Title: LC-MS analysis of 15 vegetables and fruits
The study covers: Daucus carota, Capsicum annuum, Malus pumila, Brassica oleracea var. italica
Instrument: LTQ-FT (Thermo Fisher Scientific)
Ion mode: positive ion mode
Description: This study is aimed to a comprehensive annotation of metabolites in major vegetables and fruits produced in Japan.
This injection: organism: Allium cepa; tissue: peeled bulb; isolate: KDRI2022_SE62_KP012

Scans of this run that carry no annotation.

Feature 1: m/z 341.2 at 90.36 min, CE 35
108.9[3] 123.0[3] 174.9[2] 301.2[5] 307.2[9] 324.6[6] 325.3[100]

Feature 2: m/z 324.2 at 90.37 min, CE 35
212.0[5] 268.1[100] 306.2[2]

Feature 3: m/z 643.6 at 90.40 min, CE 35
227.0[53] 291.2[30] 335.2[83] 336.1[28] 399.2[34] 497.3[30] 562.6[27] 569.1[45] 583.4[32] 593.8[48] 607.3[37] 620.3[38] 625.2[100] 626.1[71]

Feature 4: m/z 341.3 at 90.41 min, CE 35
175.0[2] 247.2[3] 248.9[2] 297.0[2] 301.2[5] 307.3[9] 325.3[100]

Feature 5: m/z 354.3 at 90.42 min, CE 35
110.9[2] 128.9[2] 295.1[6] 313.2[100] 331.0[36] 336.2[14] 337.2[2]

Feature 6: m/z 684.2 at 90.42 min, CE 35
206.5[3] 221.1[5] 265.2[3] 267.1[8] 281.0[3] 325.1[18] 341.1[53] 355.0[18] 358.4[8] 429.0[100] 443.2[4] 444.9[3] 665.2[4] 666.2[5]

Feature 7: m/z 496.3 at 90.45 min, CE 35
184.0[40] 478.4[100]

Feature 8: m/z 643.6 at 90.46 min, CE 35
308.7[41] 331.0[61] 335.2[76] 336.3[76] 351.4[42] 371.9[45] 409.5[100] 441.4[46] 507.8[62] 545.6[50] 585.7[47] 597.8[56] 619.9[58] 625.3[76]

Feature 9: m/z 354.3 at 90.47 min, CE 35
267.0[5] 295.2[6] 313.1[100] 331.1[40] 336.2[16] 337.3[2]

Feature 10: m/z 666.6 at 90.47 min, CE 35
382.9[19] 385.3[14] 448.9[24] 527.6[11] 551.4[37] 577.5[11] 592.6[21] 610.4[14] 611.5[14] 621.4[13] 625.8[14] 631.1[20] 649.4[100] 650.5[18]

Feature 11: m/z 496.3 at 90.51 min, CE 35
184.0[37] 478.4[100]

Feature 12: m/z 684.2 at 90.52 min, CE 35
266.8[3] 281.2[6] 325.0[12] 341.0[55] 355.1[15] 358.5[4] 407.1[2] 429.0[100] 445.3[9] 533.8[3] 605.2[3] 626.2[3] 648.4[3] 665.5[5]

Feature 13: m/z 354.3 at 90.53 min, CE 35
295.1[8] 308.7[2] 313.2[100] 331.1[37] 336.3[13] 337.5[2]

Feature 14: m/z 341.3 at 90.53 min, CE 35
109.0[3] 110.9[3] 122.9[4] 247.2[3] 249.1[2] 255.2[3] 307.3[9] 325.2[100] 326.2[3] 327.1[2] 333.6[3]

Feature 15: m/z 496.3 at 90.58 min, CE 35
184.0[36] 478.3[100]

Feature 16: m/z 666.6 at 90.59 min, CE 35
225.1[29] 233.0[35] 456.3[20] 465.3[24] 471.4[20] 472.1[24] 484.1[29] 550.4[22] 553.5[21] 606.3[22] 609.9[57] 610.6[41] 630.1[36] 648.8[100]

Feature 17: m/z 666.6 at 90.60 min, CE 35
393.3[27] 427.2[25] 469.4[26] 493.2[39] 542.2[24] 590.6[30] 599.6[31] 611.8[23] 623.3[30] 624.5[23] 625.7[28] 648.2[48] 649.3[100] 653.2[30]

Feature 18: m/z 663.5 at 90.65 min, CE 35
495.3[4] 551.2[37] 607.3[100] 645.4[2]

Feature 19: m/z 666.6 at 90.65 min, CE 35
280.9[50] 292.4[89] 312.5[49] 468.7[48] 517.2[63] 554.6[42] 606.4[35] 609.5[59] 630.5[100] 635.4[67] 636.4[56] 642.4[33] 648.6[57] 649.6[36]

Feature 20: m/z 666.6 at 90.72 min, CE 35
278.2[40] 433.2[66] 462.2[45] 476.4[32] 485.2[100] 492.7[34] 494.6[44] 552.9[43] 604.6[31] 606.5[34] 609.7[56] 610.5[46] 620.0[32] 649.5[29]

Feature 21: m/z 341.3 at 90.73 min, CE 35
108.9[2] 121.0[3] 135.1[4] 143.0[3] 159.0[3] 172.9[5] 187.2[2] 247.3[4] 305.3[5] 313.3[4] 323.2[100]

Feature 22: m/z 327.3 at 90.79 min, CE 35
140.9[2] 143.0[2] 214.0[4] 228.1[6] 250.2[6] 282.2[8] 292.2[3] 310.2[100]

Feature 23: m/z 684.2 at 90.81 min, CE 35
220.9[6] 250.9[5] 267.0[3] 281.1[5] 325.1[6] 341.1[49] 355.1[14] 358.5[4] 381.2[3] 429.0[100] 485.5[4] 587.3[3] 620.2[3] 665.3[9]

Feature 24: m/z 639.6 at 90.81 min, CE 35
219.1[13] 371.3[29] 387.0[34] 389.3[69] 406.8[53] 565.4[15] 576.0[18] 594.7[13] 601.8[21] 607.7[35] 611.5[20] 616.7[13] 621.3[100] 621.9[25]

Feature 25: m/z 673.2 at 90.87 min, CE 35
373.2[22] 379.3[12] 458.4[12] 470.6[9] 507.3[9] 551.3[20] 559.0[13] 570.0[13] 606.2[12] 613.4[19] 637.2[13] 654.7[100] 655.4[42] 656.3[29]

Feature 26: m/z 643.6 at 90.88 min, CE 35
283.1[10] 335.3[100] 336.5[21] 381.0[27] 399.4[14] 473.2[14] 545.0[22] 549.5[11] 554.9[10] 582.8[13] 588.8[11] 600.3[12] 611.7[15] 625.3[62]

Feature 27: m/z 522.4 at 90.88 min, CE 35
184.0[100] 463.8[2] 504.5[54]

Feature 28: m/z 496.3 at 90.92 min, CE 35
184.1[38] 478.4[100]

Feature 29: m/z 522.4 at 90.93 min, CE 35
184.0[100] 504.4[58]

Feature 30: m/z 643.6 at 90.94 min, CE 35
331.1[10] 335.3[100] 336.4[21] 367.4[16] 439.5[9] 483.7[9] 499.2[9] 520.0[12] 555.3[23] 601.9[12] 612.0[11] 613.4[9] 624.6[10] 625.4[23]
